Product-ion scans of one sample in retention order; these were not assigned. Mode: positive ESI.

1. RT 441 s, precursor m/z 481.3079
481.3075/100
283.2622/28
284.2640/7
89.0592/5
177.1127/4
133.0812/3
479.3378/2
199.1331/2
171.1413/2
85.1017/1
87.0441/1
239.2319/1
199.1662/1

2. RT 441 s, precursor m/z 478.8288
283.2627/100
284.2748/9
133.0882/9
89.0586/8
345.3183/8
177.1104/7
221.1366/7
371.2225/6
445.7461/6
131.0737/5
251.0788/5
471.2986/5
255.2297/4
81.0697/4

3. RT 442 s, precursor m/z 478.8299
283.2583/100
255.2324/16
155.0974/15
284.2596/14
89.0565/12
133.0850/11
199.1676/11
171.1373/9
107.0690/8
239.2373/8
346.1831/7
111.1172/7
256.2357/7
377.2056/6

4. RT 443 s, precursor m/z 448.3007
283.2635/100
284.2669/24
239.2394/14
255.2275/13
96.0783/12
110.1080/10
133.0841/10
147.0466/10
95.0835/9
360.0931/9
401.3049/9
244.1439/9
296.2736/9
445.2690/9

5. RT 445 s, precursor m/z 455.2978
455.3004/100
137.0993/10
115.0721/9
93.0704/8
253.0894/7
284.2674/6
453.3143/6
203.1729/5
346.1606/5
182.9460/4

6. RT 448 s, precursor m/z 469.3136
469.3128/100
466.5358/6
265.2492/5
309.2775/5
188.0762/4
231.0899/3
89.0593/3
467.2390/3
208.9474/2
212.2353/2
299.2617/2
177.1147/2
411.3271/2
143.0108/2

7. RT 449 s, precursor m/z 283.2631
283.2647/100
81.0685/6
85.0290/5
85.0990/5
89.0602/4
267.2503/3
109.1035/3
125.1322/3
93.0680/3
239.2587/3

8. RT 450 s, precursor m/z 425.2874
425.2903/100
83.0477/4
255.1074/4
367.2827/4
201.1832/4
199.1692/3
407.2804/3
165.0893/3
383.7618/3
416.2635/3

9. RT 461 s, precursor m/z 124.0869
124.0869/100
83.0482/9

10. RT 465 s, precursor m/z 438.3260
98.9836/100
438.3211/98
156.1056/73
161.1318/48
377.2362/43
406.2192/40
162.9107/37
203.1320/37
230.9387/35
435.2076/33

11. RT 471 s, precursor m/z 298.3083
256.2634/100
257.2791/21
95.0845/15
76.9398/9
293.9697/9
212.2394/8
287.0010/8
250.1838/6
296.2909/6
85.0839/6

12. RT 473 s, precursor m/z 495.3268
311.2947/100
495.3226/88
89.0599/31
312.2985/30
133.0856/18
177.1119/9
313.3053/8
87.0417/7
175.0936/4
232.1266/4
311.2141/4
397.2471/3
221.1371/3
459.2764/3

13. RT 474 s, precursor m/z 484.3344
311.2964/100
312.3020/16
85.1001/11
313.3033/8
482.4076/8
144.0786/6
267.2657/6
123.1250/6
210.1037/6
232.1297/6
276.1606/5
352.1023/5
481.3491/5
111.1156/5

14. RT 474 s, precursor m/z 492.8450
311.2939/100
89.0585/26
312.2922/16
177.1122/8
133.0854/6
81.0708/4
427.4403/4
90.0598/4
256.2299/4
455.2996/4
80.0536/4
135.1160/3
351.7064/3
155.0961/3

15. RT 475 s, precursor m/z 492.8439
311.2947/100
89.0591/25
312.2989/15
464.2404/11
177.1070/11
133.0923/10
313.3062/10
99.0823/9
210.1137/8
377.2260/8
205.1112/7
232.1315/7
221.1457/7
221.2262/7

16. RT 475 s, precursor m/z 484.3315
311.2917/100
312.2992/18
89.0598/15
166.0865/11
90.0640/10
95.0864/8
115.1078/8
313.2999/7
232.1306/7
188.1052/6
351.2082/5
311.2366/5
482.2667/5
164.0758/4

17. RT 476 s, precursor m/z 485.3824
485.3792/100
311.2948/16
312.2941/11
109.0998/7
210.1231/7
483.3396/7
377.2140/7
81.0688/5
177.1137/4
185.1399/4
340.2090/4
213.1625/4
365.1354/4
423.3460/4

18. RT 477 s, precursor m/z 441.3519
441.3557/100
439.2542/7
388.0215/7
367.0016/6
438.5189/6
267.2797/6
179.9167/5
77.0057/5
439.4914/4
200.0472/4
439.2067/4
367.3280/4
426.1447/4
88.0496/4

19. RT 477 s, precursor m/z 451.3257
311.2963/100
133.0862/35
89.0583/26
312.3005/18
177.1098/17
267.2662/11
303.1732/10
102.0632/9
124.0822/9
449.2679/9
421.3674/8
249.2540/7
97.0748/6
255.2224/6

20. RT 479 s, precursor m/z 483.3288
483.3326/100
173.1519/6
480.5567/6
155.1031/3
107.0693/3
363.1080/3
273.2222/3
81.0691/3
115.1108/3
357.1490/3
480.2062/3
87.0425/3
131.0688/3
295.1439/3

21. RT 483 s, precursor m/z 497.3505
497.3439/100
311.2960/11
87.0443/9
204.1302/9
439.3464/8
446.7134/8
495.3608/7
495.8372/7
289.1082/7
359.2549/6
477.3983/6
151.0844/6
229.0550/6
481.3563/6

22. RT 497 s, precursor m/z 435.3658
98.9824/100
179.0013/13
433.2978/12
214.2548/11
229.0123/10
167.1461/9
81.0680/9
376.4083/9
182.9541/8
433.4042/7
159.1146/6
267.1612/6
368.7079/6
211.9929/5

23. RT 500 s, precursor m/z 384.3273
384.3301/100
338.3434/13
344.3227/5
139.1089/4
319.2247/4
290.1256/4
341.2998/4
132.0498/4
155.0320/4
339.3438/3
140.9547/3
147.1154/3

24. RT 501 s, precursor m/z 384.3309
384.3302/100
338.3405/34
98.9841/10
145.0879/9
379.3998/9
209.1228/8
268.7789/8
175.1417/8
97.0991/7
143.0710/6
344.3398/6
199.0751/6
326.8024/6
158.0538/5

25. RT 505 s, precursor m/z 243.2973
85.1012/100
204.0371/26
184.8925/22
86.1079/19

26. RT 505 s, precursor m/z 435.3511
98.9837/100
267.1710/11
213.0069/10
97.1003/8
229.0092/8
283.1096/6
178.9953/6
210.9659/6
216.9810/6
197.0131/5
299.1051/5
433.3026/5
319.2939/5
214.0030/5

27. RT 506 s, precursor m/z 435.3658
98.9839/100
229.0061/13
213.0090/10
241.2126/8
267.0893/8
195.9944/7
195.1056/7
327.2084/7
247.1655/6
169.1231/6
433.3083/6
387.3685/6
198.0116/5
199.0120/5

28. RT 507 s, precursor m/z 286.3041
284.2936/100
286.3045/11
267.2825/6
83.0862/6
85.0301/4
112.1178/4
81.0664/3

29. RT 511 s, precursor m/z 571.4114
569.4031/100
185.1331/27
117.0900/23
571.4079/23
115.1104/21
233.1664/20
173.1553/19
231.1913/17
203.1203/16
568.5729/15
214.1558/14
569.5709/14
415.8576/12
243.1785/11

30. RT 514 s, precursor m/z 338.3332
321.3172/100
85.1020/81
135.1182/74
109.0987/73
114.0943/69
83.0832/61
273.8837/45
177.0168/42
211.1971/39
310.1771/38
97.0994/36
269.2666/36
184.1717/35
99.1140/34

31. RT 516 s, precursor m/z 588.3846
588.3844/100
558.0134/46
117.0891/41
586.0372/37
586.4030/33
115.1115/26
233.1728/23
101.0951/19
289.9397/17
585.4040/16
585.4421/16
585.9028/16
86.0577/16
101.0726/14

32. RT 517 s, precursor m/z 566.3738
566.3791/100
282.2743/52
227.2012/35
89.0608/29
310.3074/22
175.1296/21
183.1717/16
563.3718/15
564.6151/15
327.3416/14
309.3212/13
564.3610/12
564.5526/12
232.1243/11

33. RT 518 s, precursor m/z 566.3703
566.3661/100
310.3090/75
227.1996/44
282.2778/37
157.1059/17
117.0907/16
228.2079/14
311.3010/11
157.0784/10
199.1619/10
233.1700/10
205.1044/10
563.3698/10
366.2178/9

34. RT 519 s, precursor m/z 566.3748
566.3682/100
310.3139/47
282.2772/43
299.3039/30
309.3208/16
227.1964/15
210.8103/12
311.2874/10
315.1873/10
411.1123/10
310.3460/9
425.2891/9
284.2884/8
390.7842/8

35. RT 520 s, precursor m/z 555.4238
555.4265/100
227.1954/17
553.3504/9
428.6533/8
115.0820/7
190.9145/7
345.7714/7
119.0869/6
549.3707/6
175.1309/6
255.2387/6
266.9445/5
85.0915/5
133.0830/5

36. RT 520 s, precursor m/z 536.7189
282.2796/100
117.0910/49
186.1220/37
175.1347/33
299.3033/30
81.0296/29
355.0664/15
137.0580/14
371.0971/13
533.4736/13
273.9894/13
279.1943/13
199.1641/12
215.1416/12

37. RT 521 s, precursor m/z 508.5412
508.5454/100
168.9253/5
256.2630/5
354.3952/5
242.2775/4
185.0768/4
284.2899/4
201.1219/4
506.3297/4
283.2880/4
493.3613/4
506.4093/4
302.8226/4
139.1430/3

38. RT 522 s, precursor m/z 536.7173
282.2775/100
117.0892/33
281.2981/23
87.0422/18
175.1312/15
299.3068/14
285.0114/13
389.2554/13
355.0714/12
227.1986/12
234.2456/12
429.2780/11
99.0795/11
519.5317/11

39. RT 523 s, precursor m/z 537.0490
282.2822/100
283.2806/40
175.1303/23
81.0280/20
186.1250/18
117.0882/17
215.1444/14
249.1670/10
245.2351/10
302.2010/10
355.0686/10
244.1663/9
356.0698/9
262.1787/8

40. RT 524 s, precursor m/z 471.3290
471.3304/100
306.1878/15
413.2454/11
469.0920/10
469.3558/9
240.1468/9
341.2678/8
168.0718/8
169.1581/8
342.1617/8
433.1992/8
119.0844/7
468.3733/7
414.3287/6

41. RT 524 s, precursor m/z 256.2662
187.0717/100
109.0644/94
196.1597/88
102.0938/82
111.1153/53

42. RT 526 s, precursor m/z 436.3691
98.9841/100
229.0016/12
197.0132/11
203.1290/7
379.2156/7
434.3002/7
247.0167/6
116.9921/6
267.0945/6
133.0869/5
251.1681/5
199.0123/5
313.0359/4

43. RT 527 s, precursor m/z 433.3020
98.9823/100
433.3000/49
194.9979/14
431.3503/13
197.0115/13
198.0129/12
116.9975/11
198.9904/11
178.1209/10
229.0018/10
182.9908/9
177.9854/8
217.1599/8
267.1725/8

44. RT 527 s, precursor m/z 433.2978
98.9838/100
433.2944/63
431.3507/25
228.9995/24
197.0099/23
194.9974/20
213.0092/18
247.0096/18
214.9893/17
179.0027/15
267.1736/12
104.0421/12
267.0915/10
210.9897/9

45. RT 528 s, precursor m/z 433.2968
433.2984/100
98.9825/77
197.0099/31
213.0062/23
116.9958/20
229.0030/20
194.9971/16
214.9868/13
214.0043/11
198.9993/10
416.3228/10
179.0041/8
198.0114/8
267.0891/8

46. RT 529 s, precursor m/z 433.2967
433.3010/100
98.9836/85
229.0024/24
213.0048/15
180.9825/13
197.0118/12
210.9898/11
214.9844/10
194.9946/9
267.0910/8
267.1722/7
431.3402/7
116.9961/7
196.9780/6

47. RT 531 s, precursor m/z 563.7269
561.3289/100
310.3105/75
282.2793/70
560.3870/30
561.3976/26
81.0320/16
117.0925/15
309.3286/14
299.3133/11
348.9767/11
157.1246/11
262.2644/10
127.1500/10
546.5259/10

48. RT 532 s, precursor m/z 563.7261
282.2779/100
310.3129/67
561.3283/57
327.3337/23
113.1029/17
84.0443/16
309.3258/15
561.4016/15
350.2296/14
380.2369/14
81.0311/13
117.0890/12
283.2651/12
244.1700/12

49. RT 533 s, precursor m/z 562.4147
310.3104/100
559.3845/65
560.3808/50
117.0907/46
282.2797/45
299.3080/20
559.5222/20
281.2960/19
244.1698/14
143.1264/14
146.1096/14
560.4974/12
327.3374/12
209.0787/11

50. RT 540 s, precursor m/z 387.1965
387.1991/100
385.2522/30
201.1669/9
342.1937/9
124.1178/8
385.2058/8
366.3096/7
168.0745/7
193.0384/6
204.0645/6
345.0007/6
125.0930/6
80.9472/5
223.0640/5

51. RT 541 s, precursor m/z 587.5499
587.5538/100
175.1346/14
558.0169/7
309.1996/4
117.0914/4
87.0451/4
154.0767/4
585.8576/3
114.0900/3
254.9814/3
265.9369/3
289.9364/3
119.0844/3
262.1357/3

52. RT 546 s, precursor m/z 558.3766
124.0815/100
558.3806/99
87.0443/61
556.3839/56
343.7779/42
351.2295/41
554.3956/40
515.3215/39
228.2034/35
88.0459/34
309.2232/33
177.1145/32
362.7868/31
357.1359/29

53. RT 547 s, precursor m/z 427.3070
165.0945/100
79.0571/69
188.1178/57
238.2139/45
247.1657/43
135.0821/42
208.9138/42
385.1847/40
206.1301/38
164.1126/37
117.0785/35
121.0297/34
191.1085/34
379.2991/34

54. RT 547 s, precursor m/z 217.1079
156.1684/100
134.0713/76
86.0623/47

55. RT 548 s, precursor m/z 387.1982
387.1975/100
331.1659/12
385.2593/7
110.1028/7
119.0933/6
192.0025/6
225.1072/6
329.3193/6
304.3114/6
107.9654/5
83.0865/5
219.0200/5

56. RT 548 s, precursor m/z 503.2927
503.2855/100
399.2280/16
501.3483/12
457.2870/10
501.3866/9
120.0888/8
492.8904/6
501.2492/5
178.1239/5
381.2064/5
407.2833/5
109.1022/5
242.8521/5
183.1139/4

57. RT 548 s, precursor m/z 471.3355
471.3291/100
469.2043/9
469.5473/8
468.5399/8
201.1631/8
276.1559/6
346.1320/6
406.4041/6
186.0793/6
467.8444/6
283.1700/5
355.2013/5
397.7664/5
320.9837/5

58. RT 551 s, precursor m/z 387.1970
387.1991/100
341.1935/24
385.2525/21
134.0692/8
248.1748/7
217.0363/6
239.0836/6
215.1234/6
149.1360/6
327.3057/5
385.3313/5
233.1565/5
385.1912/5
274.1078/5

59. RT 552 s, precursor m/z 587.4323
175.1380/100
117.0911/88
558.0098/78
255.0935/66
157.1089/56
292.1197/53
484.3719/53
228.8143/49
582.7468/45
544.5179/44
419.1535/41
87.0412/40
391.2274/38
585.3612/38

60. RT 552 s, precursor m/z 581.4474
579.5427/100
299.3035/51
579.2555/46
324.2833/39
200.1194/33
579.3629/31
563.5381/29
579.3428/28
304.1093/28
282.2979/27
536.5253/27
89.0665/22
206.1349/22
493.3858/22

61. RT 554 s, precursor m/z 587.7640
175.1318/100
558.0139/50
117.0899/48
146.1116/48
586.0441/47
233.1701/32
80.9473/22
99.0813/19
559.0312/19
234.1761/18
135.1030/17
309.1535/16
108.0847/13
502.9558/13

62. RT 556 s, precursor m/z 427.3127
381.2611/100
200.0700/61
107.0902/58
175.0831/56
150.1351/54
240.8801/54
133.0873/51
123.1141/49
351.1735/49
389.2615/49
291.1527/46
131.0796/44
125.1348/39
237.1032/39

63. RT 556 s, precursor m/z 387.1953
387.2001/100
385.2532/32
385.2963/17
385.3699/14
341.1914/13
138.0531/7
127.0740/7
342.1812/7
193.1586/6
339.3420/6
225.0183/6
163.1449/5
205.0873/5
329.0695/5

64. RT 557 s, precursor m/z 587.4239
175.1310/100
117.0903/61
585.3898/41
115.0748/35
204.1535/31
558.0597/27
87.0427/26
164.9216/25
574.3827/25
258.8993/22
584.5692/20
584.6043/20
393.9633/20
319.0330/18

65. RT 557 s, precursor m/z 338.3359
135.1171/100
296.3201/60
97.0977/57
101.0927/57
137.1340/55
142.1243/53
171.1335/53
125.1325/49
123.0769/47
149.0919/47
156.1336/45
231.0987/43
281.1169/43
336.1403/42

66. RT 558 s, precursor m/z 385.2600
385.2596/100
383.2786/48
338.3467/40
341.1949/24
155.0675/18
99.0886/13
303.3122/13
187.1122/10
226.2138/10
340.3647/10
80.9454/9
382.4242/9
342.3548/7

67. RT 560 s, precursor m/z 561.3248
561.3289/100
559.3796/72
282.2809/58
310.3159/39
515.3145/20
559.5087/19
311.3017/12
558.3599/7
240.8760/7
309.3269/7
558.3207/6
473.2630/6
81.0317/6
146.1098/6

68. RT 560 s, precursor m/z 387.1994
387.1991/100
385.2581/47
341.1963/19
385.2031/10
339.3502/9
304.8370/8
293.1777/8
347.1684/7
342.2000/7
223.0574/6
338.3437/5

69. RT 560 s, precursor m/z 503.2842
503.2833/100
501.3696/15
501.2972/11
119.0834/7
186.8878/6
357.1707/6
392.2562/6
191.1807/6
457.2859/6
449.8053/5
500.2647/5
281.1450/5
457.2575/5
226.2185/5

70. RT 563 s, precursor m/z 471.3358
471.3294/100
210.9918/6
83.0866/5
428.2460/5
469.3298/5
302.0419/4
468.2260/4
469.3890/4
199.0579/4
468.3771/4
278.2226/4
165.0928/3
312.7827/3
327.8036/3

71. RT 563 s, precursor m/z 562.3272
310.3145/100
282.2776/85
559.3822/82
562.3306/34
327.3339/29
559.5188/28
560.3926/27
299.3050/16
560.5192/12
559.3020/11
309.3346/9
311.3165/8
144.0874/8
281.2930/8

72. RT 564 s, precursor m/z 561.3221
561.3242/100
559.3800/92
282.2756/42
310.3081/37
559.5185/31
309.3301/19
457.2853/10
85.0650/8
515.3125/8
536.8839/7
88.0498/6
197.0845/6
311.3384/6
281.2981/6

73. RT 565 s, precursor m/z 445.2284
443.3347/100
107.9659/30
443.2970/30
341.1966/28
181.9495/27
205.1342/22
140.0734/21
199.0709/19
205.1022/19
227.9007/19
278.0886/15
271.0892/13
137.1311/13
246.0747/13

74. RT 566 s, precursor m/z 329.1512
283.1561/100
327.2225/100
113.0252/63
162.9014/58
293.1370/51
162.9959/49
327.3835/49
310.3143/44
327.1708/44
149.1367/42
215.1332/42
157.1487/40

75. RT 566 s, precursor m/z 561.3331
559.3864/100
310.3096/33
282.2791/32
559.5182/32
87.0425/14
327.3435/11
515.3272/11
161.0160/9
536.3586/9
281.2971/9
87.0309/8
537.3596/7
218.9988/7
291.1752/7

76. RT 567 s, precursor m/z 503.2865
503.2799/100
501.3605/24
458.2764/15
457.2757/14
411.2806/8
172.0177/8
168.0530/6
168.0766/6
433.1459/6
258.9753/6
333.1148/6
501.5121/6
357.2695/5
137.0590/5

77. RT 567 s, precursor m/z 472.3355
472.3367/100
98.9812/24
99.0791/23
342.8210/22
89.0600/22
406.3302/22
470.0846/22
97.0613/21
172.1135/21
387.1143/20
362.0852/19
371.2265/19
469.3646/18
366.9062/17

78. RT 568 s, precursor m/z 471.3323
471.3293/100
468.3351/6
469.2005/6
84.0437/5
409.1656/5
301.1513/4
221.1319/4
329.1909/4
87.0463/4
284.8072/4
301.0381/4
468.4796/4
432.9138/4
176.1377/4

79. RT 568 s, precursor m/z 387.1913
385.2649/100
371.2237/46
89.0602/43
341.1953/35
337.2906/26
224.1355/23
371.8462/23
196.1385/22
127.0467/21
366.2080/21
338.3442/20
385.2086/20
385.3358/20
339.2968/19

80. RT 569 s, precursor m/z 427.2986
427.3022/100
190.9009/10
90.9744/6
337.1972/6
295.1097/6
123.0402/6
337.3270/5
342.1912/5
265.2561/5
333.1480/5
257.9787/4
407.2810/4
297.1123/4
312.8385/4

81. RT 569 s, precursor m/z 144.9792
121.9659/100
144.9803/26
131.9609/13
123.9616/6
132.9518/3

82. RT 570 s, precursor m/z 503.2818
503.2817/100
501.3818/16
501.3208/13
457.2677/12
271.1569/7
168.1786/6
399.2292/6
167.0681/5
87.0430/5
501.4899/5
341.2089/4
400.2421/4
443.2495/4
501.0018/4

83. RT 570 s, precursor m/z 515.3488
515.3532/100
98.9807/17
512.5084/14
256.2672/14
513.3396/9
115.0734/9
512.3646/8
512.4379/8
274.1356/8
469.3078/8
84.0495/7
93.0755/7
168.9207/7
268.8356/7

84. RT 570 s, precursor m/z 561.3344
559.3753/100
559.5157/35
310.3103/28
559.1303/13
457.2789/7
254.1689/6
463.2584/6
233.1706/5
243.0972/5
281.2960/5
300.3154/5
547.3264/5
367.2674/5
424.3944/5

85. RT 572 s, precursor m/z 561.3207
561.3243/100
559.3834/91
310.3129/21
559.5162/20
515.3201/12
242.2838/7
473.2705/7
299.3073/5
390.8665/5
538.3295/5
479.3347/5
268.3029/4
327.3327/4
343.0840/4

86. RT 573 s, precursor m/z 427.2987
427.3034/100
425.2962/12
90.9750/9
249.1825/9
267.0626/8
158.9664/7
233.1411/7
425.3314/7
121.0290/6
140.8992/6
219.0261/6
267.0939/6
369.3219/6
292.9889/6

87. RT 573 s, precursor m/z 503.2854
503.2840/100
501.3412/12
457.2768/7
501.3802/7
458.2874/7
230.8238/5
191.8941/4
477.9994/4
191.1287/4
394.8754/4
459.3404/4
443.2820/3
138.0873/3
351.0607/3

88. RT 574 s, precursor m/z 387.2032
387.2010/100
341.1948/35
385.2523/16
385.2989/11
194.8772/8
177.1294/8
302.8333/6
80.9474/6
300.1226/6
283.1399/5
180.9874/4
235.1342/4
369.9319/4

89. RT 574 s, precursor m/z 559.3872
559.3805/100
515.3159/23
557.3607/10
87.0399/9
433.2841/8
557.3987/8
514.3426/7
203.1321/7
556.5228/7
226.0619/7
505.1071/7
137.1040/6
100.1110/6
207.1140/6

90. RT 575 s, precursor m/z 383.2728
319.1085/100
117.0932/90
109.0659/84
203.1323/81
261.1722/77
198.1846/74
87.0447/71
338.2270/71
365.3094/71
135.0431/68
273.1280/61
381.2539/61
381.3898/58
381.3315/52

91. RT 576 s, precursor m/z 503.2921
503.2847/100
501.3682/12
457.2723/9
168.0702/6
324.3330/4
423.8465/4
81.0683/4
501.2979/4
238.9898/4
429.2825/4
458.2810/3

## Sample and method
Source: Homo sapiens
Mass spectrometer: maXis impact HD
Preparation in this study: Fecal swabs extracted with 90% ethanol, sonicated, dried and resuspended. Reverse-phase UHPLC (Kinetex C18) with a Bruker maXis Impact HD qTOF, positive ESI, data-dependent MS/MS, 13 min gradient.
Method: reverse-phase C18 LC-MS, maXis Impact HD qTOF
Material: stool (fecal swab)
Extract: 90% ethanol-water
Study: American Gut Phase 1 - Metabolomics
Tags: human, stool, fecal, metabolome
MassIVE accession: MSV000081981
